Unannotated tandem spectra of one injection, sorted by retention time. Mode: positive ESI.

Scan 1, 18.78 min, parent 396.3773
peakList:
  - [147.143, 16]
  - [197.131, 12]
  - [251.137, 65]
  - [252.164, 20]
  - [253.163, 74]
  - [254.085, 12]
  - [267.209, 22]
  - [269.155, 63]
  - [270.122, 14]
  - [271.180, 54]
  - [281.181, 11]
  - [283.203, 14]
  - [293.247, 14]
  - [307.228, 14]
  - [310.137, 40]
  - [311.250, 44]
  - [325.215, 12]
  - [337.253, 34]
  - [338.216, 23]
  - [351.298, 14]
  - [363.291, 72]
  - [364.269, 30]
  - [373.265, 13]
  - [376.304, 88]
  - [377.288, 100]
  - [378.326, 64]
  - [379.283, 21]
  - [381.285, 16]

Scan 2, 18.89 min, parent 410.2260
peakList:
  - [162.116, 32]
  - [163.093, 4]
  - [190.089, 56]
  - [191.054, 10]
  - [213.132, 2]
  - [267.207, 2]
  - [269.083, 2]
  - [283.166, 100]
  - [284.163, 19]
  - [285.280, 3]
  - [287.125, 2]
  - [288.225, 5]
  - [288.688, 7]
  - [289.082, 25]
  - [289.812, 2]
  - [308.100, 2]
  - [336.043, 2]
  - [353.165, 2]
  - [364.821, 2]
  - [379.223, 2]
  - [385.303, 3]
  - [387.465, 2]
  - [390.251, 3]
  - [391.194, 8]
  - [393.268, 5]
  - [397.959, 2]
  - [402.998, 2]
  - [405.474, 2]

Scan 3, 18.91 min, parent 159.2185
peakList:
  - [100.116, 9]
  - [107.960, 9]
  - [112.987, 22]
  - [115.038, 51]
  - [128.840, 13]
  - [139.926, 9]
  - [141.931, 100]
  - [149.943, 64]

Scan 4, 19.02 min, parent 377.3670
peakList:
  - [142.068, 9]
  - [155.129, 9]
  - [157.133, 35]
  - [159.145, 42]
  - [171.162, 38]
  - [172.041, 8]
  - [183.152, 8]
  - [197.124, 28]
  - [199.143, 8]
  - [209.052, 10]
  - [210.133, 9]
  - [223.141, 8]
  - [225.114, 10]
  - [237.124, 12]
  - [249.099, 25]
  - [250.135, 13]
  - [251.173, 100]
  - [252.121, 14]
  - [253.160, 30]
  - [269.010, 15]
  - [278.910, 64]
  - [293.160, 24]
  - [307.186, 9]
  - [320.794, 16]
  - [332.900, 20]
  - [335.197, 7]
  - [353.839, 12]
  - [361.200, 9]

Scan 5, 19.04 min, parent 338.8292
peakList:
  - [138.928, 16]
  - [151.159, 28]
  - [163.177, 17]
  - [212.076, 27]
  - [222.054, 30]
  - [225.064, 28]
  - [229.099, 14]
  - [239.147, 19]
  - [251.144, 17]
  - [253.073, 17]
  - [269.178, 14]
  - [275.832, 16]
  - [278.997, 43]
  - [291.828, 15]
  - [292.851, 41]
  - [293.774, 100]
  - [294.844, 47]
  - [295.145, 17]
  - [303.286, 32]
  - [310.934, 35]
  - [317.164, 14]
  - [317.735, 38]
  - [318.965, 49]
  - [319.168, 92]
  - [320.130, 17]
  - [321.021, 16]
  - [321.275, 29]
  - [326.147, 18]

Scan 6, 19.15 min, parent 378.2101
peakList:
  - [129.092, 15]
  - [145.088, 22]
  - [155.082, 15]
  - [157.090, 81]
  - [159.122, 100]
  - [171.115, 96]
  - [172.053, 19]
  - [173.149, 12]
  - [183.077, 18]
  - [185.133, 41]
  - [187.174, 16]
  - [197.128, 50]
  - [199.184, 29]
  - [205.177, 12]
  - [211.108, 40]
  - [225.113, 13]
  - [237.153, 12]
  - [239.170, 26]
  - [251.105, 57]
  - [253.174, 70]
  - [254.079, 14]
  - [255.088, 13]
  - [267.145, 13]
  - [279.242, 15]
  - [281.191, 23]
  - [293.122, 20]
  - [295.177, 50]
  - [309.183, 44]

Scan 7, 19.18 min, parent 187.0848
peakList:
  - [112.872, 10]
  - [114.982, 34]
  - [131.053, 15]
  - [135.944, 47]
  - [137.925, 11]
  - [139.865, 9]
  - [140.950, 64]
  - [141.928, 10]
  - [142.953, 19]
  - [144.000, 20]
  - [147.084, 8]
  - [154.960, 9]
  - [159.029, 41]
  - [161.918, 24]
  - [163.929, 100]
  - [167.991, 17]
  - [181.876, 9]
  - [185.024, 15]

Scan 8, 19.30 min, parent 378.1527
peakList:
  - [129.042, 12]
  - [142.084, 13]
  - [143.048, 15]
  - [145.138, 23]
  - [157.079, 64]
  - [159.136, 100]
  - [160.142, 13]
  - [171.137, 99]
  - [183.045, 17]
  - [185.178, 26]
  - [187.199, 13]
  - [197.155, 35]
  - [199.101, 32]
  - [211.141, 21]
  - [213.110, 16]
  - [225.185, 29]
  - [239.168, 13]
  - [250.126, 12]
  - [251.084, 45]
  - [253.147, 95]
  - [255.172, 12]
  - [271.151, 14]
  - [281.092, 12]
  - [283.231, 15]
  - [293.166, 29]
  - [295.224, 32]
  - [297.225, 13]
  - [309.211, 46]

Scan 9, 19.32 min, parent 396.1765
peakList:
  - [145.141, 19]
  - [187.069, 12]
  - [199.116, 38]
  - [217.147, 19]
  - [226.156, 17]
  - [227.113, 15]
  - [251.169, 61]
  - [252.154, 15]
  - [253.172, 78]
  - [254.185, 15]
  - [255.238, 13]
  - [269.122, 47]
  - [270.148, 16]
  - [271.150, 62]
  - [272.213, 22]
  - [293.215, 14]
  - [307.185, 12]
  - [311.225, 22]
  - [313.345, 12]
  - [325.285, 14]
  - [337.274, 67]
  - [338.280, 44]
  - [363.260, 100]
  - [364.254, 47]
  - [376.251, 48]
  - [377.263, 72]
  - [378.294, 51]
  - [379.245, 49]

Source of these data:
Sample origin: Fungi
Mass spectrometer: amaZon X
Preparation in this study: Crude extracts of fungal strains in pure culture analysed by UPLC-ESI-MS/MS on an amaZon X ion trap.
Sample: material: crude extract of pure fungal culture; method: UPLC-ESI-MS/MS, amaZon X; setting: root endosphere isolate
Title: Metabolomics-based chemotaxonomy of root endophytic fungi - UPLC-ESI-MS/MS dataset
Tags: Endophytes, Fungi
MassIVE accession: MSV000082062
